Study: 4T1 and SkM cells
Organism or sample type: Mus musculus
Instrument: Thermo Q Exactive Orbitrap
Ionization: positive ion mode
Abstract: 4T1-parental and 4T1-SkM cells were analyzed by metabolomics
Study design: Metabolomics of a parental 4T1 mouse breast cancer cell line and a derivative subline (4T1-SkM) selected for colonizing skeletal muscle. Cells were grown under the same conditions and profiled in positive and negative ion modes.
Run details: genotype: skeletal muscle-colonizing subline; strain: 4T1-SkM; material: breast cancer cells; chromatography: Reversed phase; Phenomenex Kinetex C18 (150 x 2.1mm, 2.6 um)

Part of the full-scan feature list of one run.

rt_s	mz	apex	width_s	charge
16	225.185	1.5e4	5	-
16	114.021	1.4e4	3	-
16	186.118	2.6e4	23	-
16	121.101	2.3e4	20	-
17	109.524	2.2e4	15	-
17	114.558	1.8e4	5	-
17	224.988	1.7e4	4	-
17	226.159	1.7e4	3	-
17	160.972	1.6e4	5	-
17	187.096	1.6e4	8	-
17	277.965	1.6e4	4	-
17	129.054	2.3e4	4	-
17	112.519	2.7e4	5	-
17	159.965	2.0e4	6	-
17	130.522	1.8e4	8	-
18	130.123	1.9e4	9	-
18	215.164	1.8e4	8	-
18	175.036	1.7e4	3	-
18	104.107	3.2e4	11	-
18	142.034	2.4e4	3	-
18	197.117	1.8e4	3	-
18	142.962	2.5e4	15	-
18	111.080	1.9e4	3	-
18	112.037	1.6e4	6	-
18	141.055	1.6e4	4	-
19	174.112	1.7e4	3	-
19	165.091	1.5e4	6	-
19	115.087	2.2e4	28	-
19	171.185	1.9e4	4	-
20	215.979	1.8e4	4	-
20	170.117	1.7e4	3	-
20	142.948	1.7e4	4	-
20	186.185	1.5e4	3	-
20	193.028	2.0e4	7	-
20	140.069	1.9e4	21	-
20	225.148	1.4e4	2	-
20	111.092	1.9e4	7	-
20	135.970	1.9e4	24	-
20	179.107	1.3e4	3	-
21	125.038	1.7e4	7	-
21	131.997	1.7e4	3	-
21	86.026	2.4e4	4	-
21	109.515	2.2e4	5	-
21	88.509	1.9e4	5	-
21	93.057	1.5e4	2	-
21	100.533	1.8e4	6	-
21	101.509	1.8e4	3	-
21	174.976	1.7e4	7	-
21	297.242	1.7e4	5	-
21	113.096	1.5e4	3	-
22	205.086	1.6e4	5	-
22	117.028	1.6e4	3	-
22	110.522	2.9e5	5	-
22	112.520	3.0e4	13	-
22	191.001	2.3e4	4	-
23	129.054	2.6e4	4	-
23	173.023	2.5e4	14	-
23	142.962	1.9e4	9	-
23	106.023	1.8e4	4	-
23	108.958	1.3e4	3	-
23	100.030	3.0e4	4	-
23	201.148	1.8e4	12	-
23	130.522	1.7e4	3	-
23	113.023	1.6e4	4	-
24	113.036	4.2e4	19	-
24	158.013	2.3e4	14	-
24	110.522	2.5e5	2	-
24	121.072	2.2e4	31	-
24	166.086	2.0e4	11	-
24	284.266	2.0e4	4	-
24	117.055	1.6e4	13	-
24	119.014	2.4e4	7	-
24	197.117	1.9e4	12	-
24	116.966	1.8e4	10	-
24	127.972	1.7e4	10	-
24	112.037	1.7e4	2	-
24	103.039	1.6e4	9	-
25	129.054	2.8e4	8	-
25	163.002	2.3e4	16	-
25	179.064	1.8e4	4	-
25	100.087	1.6e4	3	-
25	302.914	1.6e4	4	-
25	178.086	2.2e4	3	-
25	174.112	1.7e4	8	-
25	140.071	1.7e4	5	-
25	146.053	1.6e4	9	-
25	331.915	1.6e4	6	-
26	150.027	2.3e4	26	-
26	170.117	2.2e4	9	-
26	86.026	1.9e4	7	-
26	215.983	1.7e4	6	-
27	225.185	2.1e4	7	-
27	107.085	1.9e4	12	-
27	103.532	1.8e4	9	-
27	117.935	1.6e4	4	-
27	110.522	2.9e5	8	-
27	133.101	1.9e4	27	-
27	175.036	1.9e4	10	-
27	108.958	1.8e4	4	-
27	153.033	2.2e4	30	-
27	172.097	2.1e4	10	-
27	118.967	1.7e4	2	-
27	136.112	1.7e4	7	-
27	160.973	1.7e4	2	-
27	130.522	1.6e4	3	-
27	214.089	1.5e4	13	-
27	184.112	1.4e4	3	-
28	159.962	1.9e4	8	-
28	256.235	1.5e4	3	-
28	226.012	1.8e4	4	-
28	166.097	1.7e4	3	-
28	141.014	1.5e4	3	-
28	255.195	1.4e4	5	-
29	128.042	2.3e4	12	-
29	106.023	2.0e4	6	-
29	120.081	1.7e4	16	-
29	119.086	1.5e4	5	-
29	140.002	2.1e4	6	-
29	88.509	2.0e4	5	-
29	94.521	1.6e4	4	-
29	117.028	2.4e4	8	-
29	174.976	2.1e4	3	-
29	115.530	2.1e4	6	-
29	267.268	1.9e4	3	-
29	112.038	1.8e4	3	-
29	235.000	1.8e4	2	-
29	193.989	1.7e4	7	-
29	297.242	1.7e4	5	-
29	98.961	1.6e4	2	-
29	195.099	1.5e4	5	-
30	135.003	2.4e4	6	-
30	137.060	2.3e4	21	-
30	75.100	2.2e4	24	-
30	170.958	2.1e4	10	-
30	177.007	1.9e4	12	-
30	130.123	1.9e4	7	-
30	141.055	1.8e4	8	-
30	164.994	1.7e4	3	-
30	131.997	1.6e4	9	-
30	199.029	1.4e4	10	-
31	96.526	2.5e4	18	-
31	116.966	1.7e4	2	-
31	215.164	1.5e4	3	-
32	123.545	2.5e4	3	-
32	124.112	1.8e4	7	-
32	111.080	1.7e4	2	-
32	113.096	1.6e4	3	-
32	113.023	2.1e4	8	-
32	70.514	1.7e4	3	-
33	100.033	1.9e5	4	-
33	163.075	1.8e4	18	-
33	254.949	1.7e4	4	-
33	235.000	1.5e4	1	-
33	103.532	1.8e4	5	-
33	85.089	3.1e5	4	-
33	251.928	6.2e4	4	-
33	235.973	5.1e4	3	-
33	204.226	4.1e4	3	-
33	85.590	3.3e4	2	-
34	94.104	5.7e4	3	-
34	108.536	2.5e4	2	-
34	138.480	4.3e5	3	-
34	125.529	2.5e5	3	-
34	191.001	1.7e5	2	-
34	235.959	1.6e5	3	2
34	165.983	1.2e5	3	-
34	102.617	9.8e4	3	-
34	233.470	8.3e4	3	-
34	202.509	7.1e4	2	-
34	94.099	7.0e4	2	-
34	212.957	4.0e4	2	-
34	137.483	3.6e4	3	-
34	83.037	2.4e5	2	-
34	292.426	5.1e4	3	-
35	125.964	3.7e5	3	-
35	72.937	2.8e5	1	-
35	96.960	1.7e5	1	-
35	224.465	1.3e5	3	-
35	193.504	6.7e4	2	-
35	226.954	5.9e4	2	-
35	163.491	4.6e4	2	-
35	166.991	4.1e5	3	-
35	88.509	3.9e5	2	-
35	130.533	3.8e5	2	-
35	90.948	3.7e5	2	-
35	99.010	3.6e5	2	-
35	87.004	3.5e5	2	-
35	91.542	2.9e5	3	-
35	90.507	2.9e5	2	-
35	90.008	2.7e5	2	-
35	234.956	2.2e5	2	-
35	109.524	2.0e5	2	-
35	118.942	1.8e5	2	-
35	98.016	1.6e5	2	-
35	247.467	1.4e5	3	-
35	140.951	1.3e5	3	-
35	187.964	1.3e5	2	-
35	107.517	1.3e5	2	-
35	246.089	1.2e5	2	-
35	158.785	1.2e5	3	-
35	143.975	1.1e5	3	-
35	74.088	1.1e5	3	-
35	193.930	1.1e5	1	-
35	90.006	1.1e5	2	-
35	161.494	1.0e5	2	-
35	168.999	1.0e5	2	-
35	112.519	9.9e4	1	-
35	74.032	9.4e4	2	-
35	119.014	8.1e4	2	-
35	173.956	8.0e4	2	-
35	124.956	7.8e4	2	-
35	119.025	7.6e4	2	-
35	252.936	6.8e4	2	-
35	145.607	6.7e4	1	-
35	166.004	5.9e4	2	-
35	101.509	5.5e4	2	-
35	292.926	5.2e4	2	-
35	104.512	3.7e4	1	-
35	72.937	4.5e5	1	-
35	112.967	4.2e5	2	-
35	153.993	4.2e5	2	-
35	247.943	4.1e5	2	-
35	158.986	4.1e5	2	-
35	82.014	4.1e5	2	-
35	97.969	3.9e5	2	-
35	185.983	3.9e5	2	-
35	176.013	3.7e5	3	-
35	171.034	3.6e5	3	-
35	155.974	3.6e5	2	-
35	100.011	3.6e5	2	-
35	84.081	3.4e5	4	-
35	83.039	3.2e5	2	-
35	140.962	3.1e5	2	-
35	318.886	3.0e5	2	-
35	111.984	3.0e5	2	-
35	201.991	3.0e5	2	-
35	116.524	3.0e5	3	-
35	169.977	3.0e5	2	-
35	305.899	2.8e5	3	-
35	117.028	2.7e5	2	-
35	212.011	2.6e5	2	-
35	132.975	2.5e5	2	-
35	117.959	2.5e5	2	-
35	157.988	2.3e5	2	-
35	155.987	2.2e5	2	-
35	199.029	2.1e5	3	-
35	312.943	2.1e5	2	-
35	170.961	2.0e5	3	-
35	114.971	1.9e5	2	-
35	151.937	1.9e5	2	-
35	215.979	1.9e5	2	-
35	326.920	1.8e5	2	-
35	133.927	1.8e5	2	-
35	102.022	1.7e5	2	-
35	158.972	1.7e5	2	-
35	331.915	1.7e5	2	-
35	100.932	1.6e5	2	-
35	176.030	1.5e5	2	-
35	118.035	1.5e5	2	-
35	285.893	1.4e5	2	-
35	233.966	1.4e5	2	-
35	184.485	1.4e5	2	-
35	140.986	1.4e5	2	-
35	101.025	1.3e5	2	-
35	71.029	1.3e5	2	-
35	276.896	1.2e5	1	-
35	108.517	1.2e5	3	-
35	160.964	1.2e5	1	-
35	170.488	1.2e5	3	-
35	169.006	1.1e5	2	-
35	177.980	1.0e5	2	-
35	136.953	1.0e5	2	-
35	161.030	9.9e4	2	-
35	187.045	9.9e4	2	-
35	320.883	9.6e4	1	-
35	105.016	9.5e4	2	-
35	172.018	9.4e4	2	-
35	132.531	9.3e4	2	-
35	125.972	8.6e4	2	-
35	71.073	8.4e4	4	-
35	118.967	7.9e4	2	-
35	162.967	7.7e4	2	-
35	194.021	7.5e4	1	-
35	130.522	7.4e4	2	-
35	190.967	7.0e4	1	-
35	308.857	7.0e4	1	-
35	113.007	6.8e4	2	-
35	224.995	6.6e4	2	-
35	115.979	6.6e4	2	-
35	238.462	6.4e4	3	-
35	124.977	5.9e4	2	-
36	271.916	3.0e5	2	-
36	111.522	2.9e5	2	-
36	104.008	2.9e5	2	-
36	296.965	2.6e5	2	-
36	199.996	2.5e5	2	-
36	131.534	2.4e5	2	-
36	255.938	2.4e5	2	-
36	192.062	2.3e5	2	-
36	140.996	2.0e5	2	-
36	113.017	1.8e5	2	-
36	217.989	1.8e5	2	-
36	190.979	1.6e5	3	-
36	95.545	1.5e5	2	-
36	164.030	1.2e5	2	-
36	173.985	1.2e5	2	-
36	183.982	1.1e5	2	-
36	114.961	9.5e4	2	-
36	65.575	9.2e4	3	-
36	85.586	8.7e4	3	-
36	89.008	8.4e4	2	-
36	74.530	8.3e4	1	-
36	137.000	8.2e4	2	-
36	226.012	8.2e4	3	-
36	130.977	8.0e4	2	-
36	135.992	6.9e4	1	-
36	75.092	6.7e4	3	-
36	143.981	6.6e4	2	-
36	105.003	6.1e4	1	-
36	171.959	5.5e4	2	-
36	84.011	5.4e4	2	-
36	147.113	4.2e5	2	-
36	114.558	2.0e5	3	-
36	169.046	1.9e5	3	-
36	188.979	9.2e4	2	-
36	208.912	1.2e5	1	-
36	177.996	1.0e5	1	-
37	204.957	4.4e5	1	-
37	220.934	4.2e5	1	-
37	147.162	2.9e5	2	-
37	168.147	2.6e5	1	-
37	156.077	9.9e4	1	-
37	89.107	2.5e5	4	-
37	308.218	1.2e5	1	-
37	65.019	1.8e5	1	-
37	301.141	1.7e5	4	-
37	140.068	1.6e5	2	-
37	160.969	1.6e5	4	-
37	82.026	1.5e5	4	-
37	195.099	1.2e5	4	-
37	193.131	1.1e5	4	-
37	78.031	1.1e5	3	-
37	272.129	8.9e4	3	-
37	106.026	6.4e4	2	-
37	138.053	6.1e4	1	-
38	204.923	4.3e5	2	-
38	426.830	3.4e5	1	-
38	166.934	3.1e5	5	-
38	205.957	1.5e5	2	-
38	139.048	1.1e5	4	-
38	167.068	7.3e4	3	-
38	624.847	4.1e5	1	-
38	410.835	3.8e5	1	-
38	364.829	2.5e5	1	-
38	182.902	1.5e5	7	-
38	234.894	4.6e5	2	-
38	418.819	4.4e5	1	-
38	536.802	3.4e5	2	-
38	358.843	2.5e5	1	-
38	422.787	1.4e5	2	-
39	528.770	4.6e5	1	-
39	474.780	4.4e5	1	-
39	476.777	4.1e5	1	-
39	404.821	3.5e5	1	-
39	534.736	3.4e5	1	-
39	304.826	3.3e5	2	-
39	532.738	2.4e5	1	-
39	270.891	2.4e5	2	-
39	292.852	2.2e5	1	-
39	410.787	1.8e5	1	-
39	360.840	1.5e5	1	-
39	482.743	1.2e5	4	-
39	540.701	9.4e4	3	-
39	524.707	4.3e5	2	-
39	462.779	4.0e5	1	-
39	464.751	3.9e5	1	-
39	520.738	3.6e5	1	-
39	578.696	3.6e5	1	-
39	516.744	3.5e5	1	-
39	408.769	3.4e5	1	-
39	350.811	2.9e5	1	-
39	454.747	2.9e5	1	-
39	582.665	2.8e5	2	-
39	348.814	2.8e5	1	-
39	574.702	2.6e5	1	-
39	526.704	2.5e5	1	-
39	512.706	2.5e5	2	-
39	406.773	2.4e5	1	-
39	468.745	2.4e5	1	-
39	522.710	2.4e5	2	-
39	466.728	2.2e5	1	-
39	584.662	2.0e5	1	-
39	410.766	1.7e5	1	-
39	580.669	1.6e5	1	-
39	386.808	1.3e5	2	-
39	598.660	8.7e4	3	-
39	296.821	4.6e5	4	-
39	496.687	4.3e5	1	-
39	338.785	4.3e5	1	-
39	616.598	4.1e5	1	-
